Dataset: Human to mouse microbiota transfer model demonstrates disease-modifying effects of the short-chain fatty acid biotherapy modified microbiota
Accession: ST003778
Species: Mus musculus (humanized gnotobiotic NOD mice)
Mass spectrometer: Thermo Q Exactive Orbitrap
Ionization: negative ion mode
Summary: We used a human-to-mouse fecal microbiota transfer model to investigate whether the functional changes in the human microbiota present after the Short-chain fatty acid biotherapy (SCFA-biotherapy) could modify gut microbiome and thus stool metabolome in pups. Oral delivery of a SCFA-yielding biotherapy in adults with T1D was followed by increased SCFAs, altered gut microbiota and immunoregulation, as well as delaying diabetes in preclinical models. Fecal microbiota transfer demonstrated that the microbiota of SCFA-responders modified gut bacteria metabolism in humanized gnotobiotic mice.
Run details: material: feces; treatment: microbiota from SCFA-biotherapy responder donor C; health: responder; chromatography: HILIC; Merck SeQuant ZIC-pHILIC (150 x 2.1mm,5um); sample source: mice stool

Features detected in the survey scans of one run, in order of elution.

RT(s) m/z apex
595 530.1280 2.7e5
596 241.0720 1.0e6
596 169.0505 8.1e5
596 275.1029 4.7e5
596 248.0575 4.6e5
596 247.0281 4.1e5
596 284.0538 3.0e5
596 143.0712 2.8e5
597 227.0672 9.0e5
597 147.0298 3.6e5
597 237.1241 3.5e5
597 324.0801 2.6e5
598 451.0658 1.8e6
598 268.0944 5.5e5
598 305.1607 5.4e5
598 270.0609 5.1e5
598 279.1091 3.9e5
598 213.0598 3.4e5
598 149.0818 3.1e5
598 207.0871 2.5e5
599 241.0916 4.2e5
599 263.0228 3.9e5
599 225.0515 3.1e5
599 317.1355 3.0e5
600 245.1393 2.8e6
601 201.1131 1.1e6
601 122.0660 8.3e5
601 659.3321 5.8e5
601 412.0548 5.4e5
601 204.9811 5.0e5
601 114.0195 4.7e5
601 347.1246 4.5e5
601 357.1299 3.5e5
601 357.0862 3.3e5
601 238.1084 3.2e5
601 412.1722 3.0e5
601 373.1611 3.0e5
602 174.0406 7.5e5
602 334.0597 3.0e5
602 563.1398 3.0e5
602 245.0775 2.7e5
602 265.1191 1.5e6
602 327.1196 6.7e5
602 315.1201 3.9e5
602 413.0792 2.6e5
603 228.9785 2.1e6
603 323.0771 1.7e6
603 343.1503 6.2e5
603 273.0810 4.2e5
603 100.0528 3.3e5
603 268.9711 3.1e5
604 285.1092 1.3e6
604 206.9809 7.4e5
604 331.1020 7.2e5
604 268.9971 3.6e5
604 171.0410 3.3e5
604 415.1719 3.1e5
604 171.0720 2.6e5
604 153.0668 2.5e5
605 218.1029 8.8e5
605 432.1224 6.8e5
605 171.0297 4.1e5
605 225.0767 3.5e5
605 269.1140 2.8e5
606 236.0784 2.7e6
606 201.0515 1.1e6
606 223.0818 4.4e5
606 354.0595 2.7e5
606 513.0906 2.6e5
606 135.0562 2.5e5
607 244.0824 2.7e6
607 388.1211 3.6e5
607 162.0558 2.8e5
608 158.0457 1.2e6
608 339.1192 5.5e5
608 112.0514 4.6e5
608 465.1511 4.1e5
608 257.1143 4.0e5
608 122.0610 3.2e5
608 237.0405 2.8e5
609 193.0725 8.7e5
609 303.1437 2.7e5
610 243.0982 7.8e5
610 141.0192 5.1e5
610 234.0626 2.8e5
610 255.0509 2.6e5
611 87.0085 4.9e5
612 157.0131 1.3e6
612 305.1164 5.3e5
612 245.0863 2.9e5
612 385.0919 2.8e5
612 273.0381 1.9e6
612 172.0248 8.7e5
612 292.0818 4.9e5
612 399.1772 2.6e5
612 413.1669 2.6e5
613 249.0614 2.7e6
613 235.0821 2.6e6
613 228.0988 2.6e6
613 230.0665 9.8e5
613 303.1200 2.8e5
613 270.0734 2.6e5
613 309.0609 2.5e5
614 201.0404 1.8e6
614 220.0725 1.5e6
614 297.1457 2.8e5
614 232.0542 2.7e5
614 303.1570 2.7e5
614 403.0858 2.6e5
615 273.1818 6.1e5
615 384.0756 5.7e5
615 334.1139 5.5e5
615 431.0826 4.9e5
615 267.0176 4.8e5
615 539.1386 3.9e5
615 248.0656 2.5e5
616 110.0358 8.8e5
616 154.0144 4.8e5
616 421.1294 4.1e5
616 769.1581 2.8e5
617 151.0399 1.9e6
617 282.1213 9.5e5
617 196.0724 8.6e5
617 396.1286 7.5e5
617 100.0402 4.4e5
617 343.1155 3.3e5
617 239.1034 3.2e5
618 307.1296 1.2e6
618 153.0389 6.6e5
618 135.0661 5.6e5
618 87.0086 5.6e5
618 195.0661 3.2e5
618 187.0247 3.1e5
618 197.0819 2.5e5
619 239.0670 1.7e6
619 363.1418 1.0e6
619 176.0465 1.0e6
619 159.0662 4.8e5
619 224.9843 3.5e5
619 233.0106 2.9e5
619 203.0829 2.5e5
620 276.1090 6.2e5
620 246.0876 6.1e5
620 265.0933 6.0e5
620 326.1101 5.2e5
620 219.1753 3.1e5
620 211.9999 2.7e5
620 347.0958 2.6e5
621 307.0837 1.0e6
621 263.0783 8.3e5
621 306.0977 6.5e5
621 258.0769 4.6e5
621 570.1346 4.1e5
621 155.0825 4.0e5
621 174.0030 3.2e5
621 155.0460 3.1e5
621 432.1500 3.0e5
621 195.0329 2.8e5
621 196.0285 2.6e5
622 210.0881 3.6e5
622 433.1130 3.3e5
622 110.0246 3.1e5
622 260.0867 3.0e5
622 296.1133 2.8e5
622 367.1503 2.8e5
622 227.0029 2.3e6
622 271.0818 1.7e6
622 157.0505 1.5e6
622 284.0438 1.2e6
622 306.1190 4.6e5
622 209.0474 3.0e5
622 319.1032 2.9e5
622 404.1664 2.8e5
623 173.0103 4.1e5
623 253.1305 4.1e5
623 187.0358 3.1e5
623 246.9892 2.7e5
624 297.1090 1.8e6
624 159.5351 8.7e5
624 227.0124 5.5e5
624 677.3406 2.8e5
625 320.0774 1.9e6
625 380.0935 3.5e5
625 147.0450 3.0e5
625 215.0753 3.0e5
625 739.4946 2.8e5
625 245.0302 2.8e5
626 317.1236 8.0e5
626 195.0489 8.0e5
626 289.1654 4.6e5
626 294.0841 3.4e5
626 144.0790 3.0e5
626 267.0975 3.0e5
626 291.0176 2.8e5
626 112.0403 2.6e5
626 397.1327 2.5e5
627 383.0692 1.9e6
627 134.0491 9.7e5
627 179.0559 7.4e5
627 251.0228 3.9e5
